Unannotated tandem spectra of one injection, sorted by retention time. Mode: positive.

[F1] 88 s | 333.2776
# M/Z	I(rel)
331.2634	999
333.2760	838
131.0838	215
331.1715	195
194.1404	167
157.0599	161
121.1032	153
323.1774	147
116.0726	144
331.2260	139
86.0958	136
258.0496	125
202.0860	119
216.0946	108
299.1557	108
315.1703	105
88.0324	99
316.1335	96
124.0794	93
172.0629	91
225.0356	85
246.0648	85
136.0752	82
304.0166	82
127.0886	79
156.0758	79
160.9523	79
217.0766	79

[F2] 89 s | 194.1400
# M/Z	I(rel)
86.0925	999
132.9563	902
171.9906	805
182.0435	750
173.9877	638
153.9537	625
81.0970	583
129.1002	583
164.9816	583
175.0171	500
132.0839	486
171.0250	486
150.9657	472
177.1725	472
187.1013	472
150.0905	444
135.0441	416
130.0832	403
134.9845	375
179.2183	347
102.0356	333
147.1099	333
84.0761	305
155.9747	305
148.9914	291
170.0629	278
130.9651	250
153.9826	236

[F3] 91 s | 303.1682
# M/Z	I(rel)
215.1382	999
285.2792	741
197.1268	490
157.0992	397
229.1199	357
147.1149	344
257.2541	324
132.1016	318
127.0487	285
201.1246	265
120.0439	232
173.0988	232
233.0347	232
157.1380	225
260.0842	225
166.1226	218
181.0671	218
274.1566	218
303.1696	218
171.1135	212
274.1219	212
205.0113	205
168.0496	199
206.1202	199
81.0434	192
110.0728	192
183.1122	192
204.1369	192

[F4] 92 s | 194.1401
# M/Z	I(rel)
164.9866	999
135.0441	754
148.9908	672
147.1109	655
130.8626	590
169.1089	590
115.0892	573
122.0205	524
166.0705	508
143.0816	475
172.0730	475
174.9960	475
109.9869	442
155.9679	442
172.1116	442
187.1158	442
152.9695	426
175.1167	426
184.0101	377
129.1030	360
130.9625	360
185.0066	328
104.0503	311
116.9883	262
153.9788	262
181.1120	262

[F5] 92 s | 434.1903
# M/Z	I(rel)
434.1909	999
169.0999	113
201.0680	79
392.1830	74
323.1637	63
432.2156	63
267.1779	52
170.0989	49
128.0906	41
375.2304	41
272.1547	40
289.1707	38
347.1583	38
374.1736	37
289.1138	35
308.2109	34
257.1972	33
311.0660	33
240.1753	32
159.0575	30
303.6732	30
354.2104	30
221.1084	29
330.2756	29
111.0500	27
245.2059	27
376.1649	27
254.0474	27

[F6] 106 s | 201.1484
# M/Z	I(rel)
86.0946	999
201.1495	929
175.1185	656
179.1109	165
116.0736	164
199.1817	124
158.0902	122
120.0788	99
138.0897	77
185.0969	77
187.1215	75
188.1182	74
177.1237	66
87.0950	65
184.0926	65
157.0729	63
157.1052	61
156.0770	59
192.1142	59
96.0779	56
161.0913	56
116.9742	54
189.1367	54
150.1300	52
156.1136	49
169.0744	49
141.1085	47
178.0970	47

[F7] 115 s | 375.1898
# M/Z	I(rel)
86.0938	999
375.1925	948
244.0933	861
373.2072	740
373.2444	412
357.1746	399
217.1176	382
102.0564	372
132.1016	353
216.0986	345
118.0865	315
129.1022	302
188.0752	264
201.1262	259
245.0759	250
358.1655	250
372.7111	229
175.1155	218
258.1462	210
276.1622	207
187.1086	197
357.2167	194
359.1683	194
171.0785	191
209.0565	191
315.1966	191
132.0841	186
136.0385	186

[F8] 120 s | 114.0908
# M/Z	I(rel)
114.0909	999
95.0252	35

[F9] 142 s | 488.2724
# M/Z	I(rel)
215.1407	999
486.2917	734
302.1708	343
488.2706	237
86.0955	144
185.1297	123
157.1004	105
185.0926	105
468.2824	91
216.1441	89
486.7713	71
303.1770	64
485.2663	62
272.1613	54
357.1768	54
243.1326	44
247.1168	41
284.1620	38
136.0722	38
469.2918	34
116.0712	33
186.1315	32
157.1353	32
371.1975	32
213.1210	30
294.1530	30
84.0795	28
372.2016	28

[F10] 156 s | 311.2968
# M/Z	I(rel)
311.2959	999
120.0818	794
147.1134	652
84.0783	638
247.2434	609
165.1608	481
260.1971	481
135.1183	466
215.1413	447
110.0712	409
83.0849	400
116.0703	400
265.2533	400
201.1286	385
86.0946	376
129.1035	376
109.0956	333
163.1502	328
245.2249	328
172.0786	314
199.1001	309
285.2779	309
143.1176	305
95.0863	300
183.1179	285
259.1133	285
175.1189	271
309.6880	262

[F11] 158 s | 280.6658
# M/Z	I(rel)
86.0950	999
226.1577	429
129.1018	424
143.1175	400
159.0947	280
209.1299	272
279.1270	256
244.1647	205
147.1138	184
84.0790	170
202.1121	161
130.0857	142
132.0988	142
221.1248	137
136.0752	135
174.1310	130
204.1370	130
132.0798	128
201.1236	126
171.0903	121
208.1494	121
233.0771	119
158.0843	109
233.1032	107
142.0638	105
221.1465	102
199.1120	100
150.1079	98

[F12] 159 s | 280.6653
# M/Z	I(rel)
143.1169	999
86.0950	669
129.1016	585
159.0927	549
226.1554	400
171.1131	378
204.1344	363
147.1098	320
120.0799	284
130.0643	277
173.1286	265
266.8208	224
170.0601	217
137.0767	207
279.1531	195
84.0785	180
132.0845	178
279.1326	159
263.1277	149
104.0541	147
269.1016	144
144.1035	132
185.1631	132
132.0994	130
85.0528	123
127.0410	116
142.0681	116
169.0730	116

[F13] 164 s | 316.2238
# M/Z	I(rel)
86.0947	999
185.1284	808
157.1351	660
316.2197	528
120.0814	491
110.0704	267
129.1022	235
201.1256	217
271.1781	195
136.0771	180
147.1117	135
221.1317	135
84.0787	128
88.0372	122
84.0415	109
314.6871	107
159.0936	104
314.1565	104
132.0999	100
251.0987	95
183.0883	93
245.1795	85
297.2096	85
173.1309	83
175.1201	82
185.0991	80
283.1917	80
250.0949	78

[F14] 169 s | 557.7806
# M/Z	I(rel)
557.7803	999
120.0799	422
191.1199	413
219.1161	370
155.0813	243
555.2618	205
173.1285	190
555.5849	184
554.9197	183
201.1250	180
556.2758	160
215.1401	155
549.2843	147
110.0722	145
348.1544	119
499.2513	118
147.1159	113
472.2732	108
86.0942	104
277.1211	104
203.1008	100
129.1057	99
175.1169	94
254.1508	93
217.1174	92
159.0922	91
121.0822	82
185.0929	82

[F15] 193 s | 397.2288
# M/Z	I(rel)
173.1291	999
86.0953	997
397.2280	641
201.1221	513
120.0796	333
129.1014	326
209.0974	225
147.1142	220
143.1176	211
244.1336	175
338.7040	157
233.1615	155
395.1823	149
84.0776	148
124.0812	144
90.0530	133
391.2008	133
202.1278	130
354.8541	130
373.1896	122
249.1590	113
286.1571	113
370.7126	112
395.2478	112
110.0720	106
339.1982	99
102.0500	97
159.0911	97

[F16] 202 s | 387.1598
# M/Z	I(rel)
180.1027	999
305.1870	321
120.0797	145
181.1053	117
303.1717	59
306.1940	41
385.1699	35
369.2410	32
126.0939	31
304.1770	27
162.0895	22
182.1045	21

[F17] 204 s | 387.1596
# M/Z	I(rel)
180.1024	999
305.1859	191
120.0802	187
181.1036	86
86.0948	77
385.2209	74
385.1737	55
134.0977	50
116.0712	49
306.1897	47
138.0906	40
213.1661	36
213.1226	32
130.0662	32
275.1458	30
289.1575	28
129.1043	26
273.1233	26
110.0701	25
121.0776	24
255.1538	24
384.7063	24
175.1168	22
196.0631	22
167.1152	22
171.1167	22
334.9579	21
385.2748	21

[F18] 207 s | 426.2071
# M/Z	I(rel)
180.1028	999
305.1861	414
181.1068	112
120.0806	85
424.1847	78
86.0952	47
147.1126	38
138.0931	35
306.1875	34
129.1025	31
307.1882	30
201.1278	30
424.2703	28
159.0777	24
426.2068	24
136.0738	24
173.1298	23
265.1120	22
126.0889	22
273.1796	21

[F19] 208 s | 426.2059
# M/Z	I(rel)
180.1023	999
305.1863	679
181.1061	109
424.1927	93
306.1886	81
426.2060	66
86.0935	55
120.0802	47
136.0756	42
305.1509	36
424.2469	35
173.1273	32
126.0910	28
200.1348	24
129.1017	23
201.1248	22
138.0915	20
229.1561	20
407.1630	20
424.1390	20

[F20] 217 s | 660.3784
# M/Z	I(rel)
302.1524	999
660.3740	948
136.0730	661
658.3329	607
215.1403	440
319.1700	375
86.0953	368
657.3467	358
217.1395	310
303.1404	290
186.1278	286
658.8345	276
129.1016	266
242.1547	266
159.0958	262
185.1693	252
341.1438	225
120.0796	222
657.9950	222
333.1788	208
185.1309	201
235.1097	201
658.6614	198
402.2389	191
414.2036	191
280.1259	188
308.7606	188
576.2664	188

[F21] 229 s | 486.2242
# M/Z	I(rel)
349.1393	999
345.1476	381
484.3045	349
168.0659	261
486.2191	238
182.0814	183
120.0800	110
138.0895	97
350.1459	92
483.2747	75
99.0799	73
289.1231	69
302.1492	69
466.2835	60
86.0952	59
244.0971	59
346.1503	55
224.0974	54
431.3150	52
468.2728	51
449.3289	50
467.1808	49
229.1530	48
180.1023	46
361.1371	44
149.1069	43
304.1180	42
147.1151	40

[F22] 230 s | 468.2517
# M/Z	I(rel)
344.1756	999
468.2497	726
345.1773	289
285.1599	251
86.0943	239
180.1032	174
343.1694	124
129.1036	122
195.0877	104
272.1552	94
225.1384	88
466.2658	85
136.0753	84
303.1703	81
312.1567	80
224.1423	75
270.1347	75
466.3194	72
143.0989	67
422.4935	67
167.0919	65
465.1949	64
118.0851	59
215.1353	59
261.1514	59
283.1404	59
451.2298	59
212.1249	57

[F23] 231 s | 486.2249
# M/Z	I(rel)
484.3037	999
349.1421	539
345.1444	261
486.2221	245
403.2481	235
385.2400	170
203.0450	149
349.2162	142
159.0931	108
120.0784	105
350.1375	99
239.1424	93
367.2249	82
107.0508	76
287.2095	76
466.1981	75
229.1554	73
290.1225	69
484.2338	68
289.1149	67
404.2586	67
156.0782	66
243.0824	64
164.0742	63
180.1025	63
483.2231	62
227.0612	58
155.0847	56

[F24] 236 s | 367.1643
# M/Z	I(rel)
367.1660	999
270.1124	338
365.1806	83
347.2214	69
252.1030	60
329.2147	55
219.1781	49
337.2189	42
271.1144	38
365.2419	38
110.0715	33
120.0825	31
224.1074	30
168.1609	28
184.1342	28
255.0436	28
310.1460	28
268.1023	26
85.0828	26
191.1137	26
338.2154	25
348.2342	25
163.0813	24
311.1406	24
240.0980	24
349.2133	23
358.1462	23
161.1334	23

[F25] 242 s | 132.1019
# M/Z	I(rel)
132.1001	999
86.0959	849
113.9615	78
88.0136	47
87.0981	45

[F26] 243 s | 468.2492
# M/Z	I(rel)
180.1033	999
468.2516	530
305.1847	476
86.0943	461
303.1744	208
194.1072	174
466.2556	144
229.1216	137
259.1763	137
295.2270	131
237.1365	122
277.2215	120
337.1873	118
253.1950	114
289.2151	109
143.0824	107
333.1509	107
351.2527	107
227.1652	105
424.1989	105
171.1176	103
456.9313	103
202.0880	94
223.1533	92
305.2343	90
343.1573	90
147.1079	88
187.1484	88

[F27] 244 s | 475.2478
# M/Z	I(rel)
475.2472	999
451.1684	217
253.1424	171
247.0850	134
180.1041	112
229.0754	110
473.2665	94
369.1946	93
86.0940	90
351.1825	84
473.2370	71
472.2394	70
333.1757	64
452.1717	57
313.2275	53
144.0999	47
85.0264	47
181.1118	45
211.0607	42
433.1594	36
242.1731	33
473.1665	33
151.1141	32
120.0831	31
118.0593	30
164.0325	30
133.0984	29
435.1368	29

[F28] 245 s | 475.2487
# M/Z	I(rel)
475.2514	999
451.1640	317
247.0859	168
180.1011	144
351.1820	130
473.2630	118
369.1967	116
253.1458	109
452.1731	105
472.2408	85
472.7359	69
164.0379	63
229.0745	61
135.1162	60
347.1652	57
120.0788	53
256.1564	49
169.1273	47
263.1433	47
457.2988	44
84.0794	41
329.1536	41
461.5271	41
255.1502	40
302.2152	39
130.0844	37
85.0313	36
211.1452	36

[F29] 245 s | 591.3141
# M/Z	I(rel)
343.1664	999
591.3185	623
344.1751	505
213.1237	397
589.3121	180
345.1759	124
86.0941	106
466.2310	101
554.2404	97
211.1276	85
120.0797	82
214.1296	75
467.2379	68
468.2487	66
588.8390	65
215.1389	59
136.0770	58
245.1257	57
171.1190	56
155.1162	54
229.1606	52
229.1212	49
303.1747	49
328.1666	46
260.1445	45
129.1048	44
271.1454	44
231.1203	42

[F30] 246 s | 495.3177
# M/Z	I(rel)
213.1237	999
312.1941	127
214.1304	87
197.1300	77
86.0932	68
283.2036	61
156.1374	55
493.2117	54
380.2568	54
492.2864	47
184.0739	45
159.0945	42
492.3303	42
184.1299	41
180.1005	39
479.2754	36
451.1703	35
478.2974	33
492.2503	33
203.1190	33
346.2150	33
249.1341	32
324.1455	32
189.1252	31
303.1663	31
475.3493	30
132.0810	30
135.1167	30

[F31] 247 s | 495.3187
# M/Z	I(rel)
213.1250	999
495.3178	117
319.2378	110
493.2672	104
214.1286	96
312.1964	92
184.1358	91
469.1946	91
76.0186	90
478.2259	81
380.2561	78
492.2121	72
86.0956	70
471.2200	70
259.1991	63
317.1695	63
164.0394	62
279.2056	62
177.0872	61
257.1897	61
334.1728	61
173.0987	60
492.7728	60
397.2152	59
451.1605	59
116.0686	56
160.1359	56
473.9740	55

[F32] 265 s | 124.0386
# M/Z	I(rel)
124.0392	999
113.9620	31

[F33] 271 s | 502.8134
# M/Z	I(rel)
215.1391	999
187.1453	875
502.8068	747
371.2663	537
86.0947	500
501.2905	347
136.0744	314
464.2915	314
408.2993	310
465.2693	272
353.2489	260
130.0864	235
137.0961	227
371.1966	227
395.7487	223
443.2579	210
469.2849	210
247.1323	206
452.2797	202
159.1149	194
407.2389	194
164.0671	190
328.2231	178
393.2029	178
466.2978	178
175.1191	173
243.1871	173
279.0926	173

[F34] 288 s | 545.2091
# M/Z	I(rel)
545.2146	999
355.2617	524
527.1981	480
429.3062	343
411.2170	303
409.1886	281
429.2285	263
427.1983	256
543.1716	204
447.2432	196
373.2809	194
411.2856	186
430.2954	181
525.1539	171
542.3332	157
145.1058	154
86.0927	132
543.3484	127
183.1183	124
217.1388	124
121.1025	122
412.2229	122
393.2055	119
448.2434	119
431.2396	117
374.2664	114
451.3237	109
131.0874	107

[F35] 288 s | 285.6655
# M/Z	I(rel)
85.0248	999
162.0224	861
223.1103	861
95.0889	844
209.1314	844
155.1018	810
275.2763	810
270.1709	758
109.1050	689
257.2537	655
103.0729	603
163.1239	603
187.0907	586
210.1283	568
107.0485	551
138.1417	551
249.1947	551
153.1293	534
242.1152	534
144.0981	517
267.2336	517
107.0808	482
145.0565	482
284.0305	482
119.0831	465
133.0624	465
91.0514	448
103.0348	448

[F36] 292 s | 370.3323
# M/Z	I(rel)
355.2646	999
370.3330	293
356.2642	77
213.1673	63
133.0994	62
119.0854	59
159.1184	49
227.1821	45
211.1504	44
241.1942	44
157.1007	44
145.0999	42
247.1704	39
171.1179	39
245.1553	38
173.1329	37
254.2055	36
239.1796	34
337.2474	34
131.0856	32
261.1880	30
183.1170	29
199.1466	28
161.1312	27
121.1028	26
319.2412	26
109.1013	25
193.1261	23

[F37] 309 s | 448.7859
# M/Z	I(rel)
429.2295	999
355.2631	990
373.2744	747
447.2433	703
447.2702	641
446.2747	504
414.3078	433
428.2723	411
419.2673	385
391.2874	371
411.2197	367
81.0668	358
356.2666	327
245.1318	323
436.2652	310
381.2121	283
337.2486	274
431.3077	270
446.3307	270
428.7738	261
173.1337	256
410.2587	256
411.7577	256
116.0700	248
175.1506	248
147.1151	230
389.2693	230
354.2554	221

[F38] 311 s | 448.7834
# M/Z	I(rel)
437.2736	999
355.2625	739
447.2429	671
413.3055	471
410.2622	466
373.2726	398
411.2215	387
255.2120	363
429.2269	352
419.2646	339
431.3108	336
391.2888	333
437.7714	333
430.2257	330
401.7516	298
159.1140	281
428.2670	271
149.1367	235
121.1000	230
401.2484	230
395.2853	219
173.1355	211
271.2011	192
353.2455	192
161.0955	171
157.1018	162
133.1052	160
161.1345	160

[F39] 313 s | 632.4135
# M/Z	I(rel)
632.4164	999
373.2735	866
465.2524	797
355.2616	777
447.2475	441
445.2301	412
463.2372	338
356.2671	326
429.2338	306
623.4053	303
466.2621	296
483.2508	242
481.2476	225
411.2195	217
316.2114	200
614.4049	190
629.2665	190
409.2042	187
630.3220	187
630.3802	187
374.2813	173
195.1360	170
614.9114	170
147.1154	168
315.2055	163
353.2479	155
448.2436	155
430.2260	150

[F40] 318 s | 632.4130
# M/Z	I(rel)
632.4160	999
447.2468	355
355.2609	207
429.2346	197
411.2213	128
448.2437	124
373.2741	115
430.2335	105
465.2546	101
356.2655	96
605.3953	95
605.9017	89
337.2578	65
159.1189	62
165.1252	60
446.2824	55
613.8997	52
374.2773	50
449.2463	49
614.9030	49
613.3970	43
629.3132	41
213.1660	40
463.2430	40
606.9080	39
241.1969	35
183.1200	34
569.6467	34

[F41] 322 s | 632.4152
# M/Z	I(rel)
632.4114	999
355.2654	506
447.2419	453
429.2332	378
356.2662	194
419.2691	171
465.2525	160
448.2468	156
373.2693	140
374.2791	128
483.2602	125
180.1080	120
412.2278	116
614.3968	104
615.4269	99
391.2873	98
202.1713	87
595.8753	87
623.4091	87
629.3655	82
614.9041	81
411.2182	79
247.1179	75
249.1981	73
193.1228	72
605.3956	70
175.1159	66
430.2335	64

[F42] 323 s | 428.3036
# M/Z	I(rel)
355.2653	999
428.3023	730
373.2749	418
356.2680	246
374.2755	235
426.3236	173
145.1015	79
133.1002	75
213.1652	74
337.2538	67
391.2829	65
147.1208	56
231.1791	54
249.1917	53
215.1755	51
131.0847	51
85.0267	50
157.1007	46
419.2635	43
201.1663	42
239.1811	42
187.1510	41
119.0827	39
333.2111	39
168.0830	38
261.1827	36
241.2019	36
358.2720	35

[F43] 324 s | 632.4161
# M/Z	I(rel)
355.2635	999
632.4150	913
430.2372	374
614.4012	367
623.9093	281
447.2453	273
373.2732	266
411.2224	247
483.2591	243
356.2645	236
619.3625	228
623.4113	221
629.3212	202
345.1410	191
432.6653	191
466.2650	183
629.1071	183
429.2296	180
111.0530	176
630.3597	176
630.4154	176
271.1870	157
495.0735	157
622.4335	153
283.1507	150
302.1498	150
629.6500	146
399.2585	142

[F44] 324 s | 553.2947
# M/Z	I(rel)
553.2955	999
331.1858	64
509.2243	58
445.2072	53
85.0253	51
551.3136	45
550.3272	42
86.0951	40
551.3542	38
551.2572	35
130.0872	34
550.3621	31
169.1026	30
201.1624	30
274.1099	30
365.1879	29
133.0941	27
332.1896	27
535.2691	26
187.1500	25
161.1348	25
424.2506	25
149.0940	24
429.2354	23
376.1815	23
130.0491	22
288.0947	22
528.2589	22

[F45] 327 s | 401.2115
# M/Z	I(rel)
308.1683	999
401.2147	615
280.1754	478
222.1858	422
383.2022	330
145.0611	277
285.1768	157
384.2109	152
399.2601	133
191.1103	116
281.1758	113
315.1770	113
223.1888	101
239.1456	92
399.2192	92
298.1871	89
147.1162	84
267.1686	80
291.1826	73
309.1712	73
329.2099	68
162.0248	65
209.1453	63
304.1321	63
341.2104	63
366.1804	63
81.0683	61
262.1975	60

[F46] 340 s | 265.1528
# M/Z	I(rel)
254.1461	999
224.1262	859
242.1342	820
233.1321	612
215.1197	571
251.1439	472
241.1276	406
263.1503	362
232.1248	329
254.1149	269
265.1533	233
214.1127	209
250.1347	181
149.1189	156
144.0970	151
245.1447	148
169.0724	129
243.1396	126
152.0705	107
224.8299	107
156.0631	104
178.1078	104
235.0605	104
107.0802	99
172.1273	96
176.0802	96
224.0833	93
244.3023	93

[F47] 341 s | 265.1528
# M/Z	I(rel)
233.1305	999
242.1378	940
224.1258	882
254.1481	221
215.1230	164
144.0943	131
263.1567	128
244.1359	107
170.0777	106
245.1237	106
197.1118	99
241.1265	96
145.1022	93
81.0688	92
206.1125	90
183.0843	85
203.0594	83
234.1221	82
211.1174	79
159.1217	78
251.1315	76
203.1021	71
255.1555	64
214.1176	62
146.1144	60
229.0789	56
177.0875	54
192.0917	54

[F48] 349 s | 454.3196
# M/Z	I(rel)
454.3194	999
275.2105	135
419.2375	124
129.0710	118
435.1830	111
219.1324	90
301.2157	90
329.1628	86
189.9124	83
251.1987	83
157.0986	81
398.2545	81
95.0858	77
415.7488	77
439.2410	77
172.1229	75
193.1313	75
397.3153	75
452.3470	75
269.2126	73
297.2281	73
369.2042	71
215.1440	68
264.2693	68
381.2663	68
402.3348	68
436.3406	68
310.2316	66

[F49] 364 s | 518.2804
# M/Z	I(rel)
495.2633	999
431.2503	709
413.2379	698
449.2603	628
467.2729	423
468.2686	306
498.4924	212
432.2608	182
429.2288	169
477.2516	167
450.2579	158
465.2501	158
515.3461	156
495.2010	141
496.2768	130
414.2414	124
469.2807	124
493.2510	121
478.2547	117
285.1528	113
515.4166	113
317.1689	106
383.3303	106
481.3014	104
292.1657	97
275.1829	95
448.2464	95
300.1352	93

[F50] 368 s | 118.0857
# M/Z	I(rel)
118.0845	999
117.0731	129
117.8780	88
118.0610	66

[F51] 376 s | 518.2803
# M/Z	I(rel)
495.2661	999
413.2385	415
449.2557	318
431.2491	309
467.2744	288
395.2250	199
262.2560	158
414.2438	136
516.3688	136
432.2513	132
496.2719	126
516.3311	122
447.2431	107
499.2908	102
515.3563	93
355.2683	86
450.2644	83
493.2488	81
477.2474	67
85.0243	59
143.0958	59
483.3083	57
411.2170	55
469.3050	55
301.2722	54
281.1972	52
277.2183	51
407.2925	50

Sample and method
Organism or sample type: Mus musculus
Instrument: maXis
Run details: time: 6 months; extract: ethanol-water (9:1); antibiotics: none; method: reverse phase C18, ESI positive, maXis Impact HD; treatment: high-fat diet; strain: C57Bl/6; material: feces; health: obese no IgA; genotype: Iga knockout
Dataset: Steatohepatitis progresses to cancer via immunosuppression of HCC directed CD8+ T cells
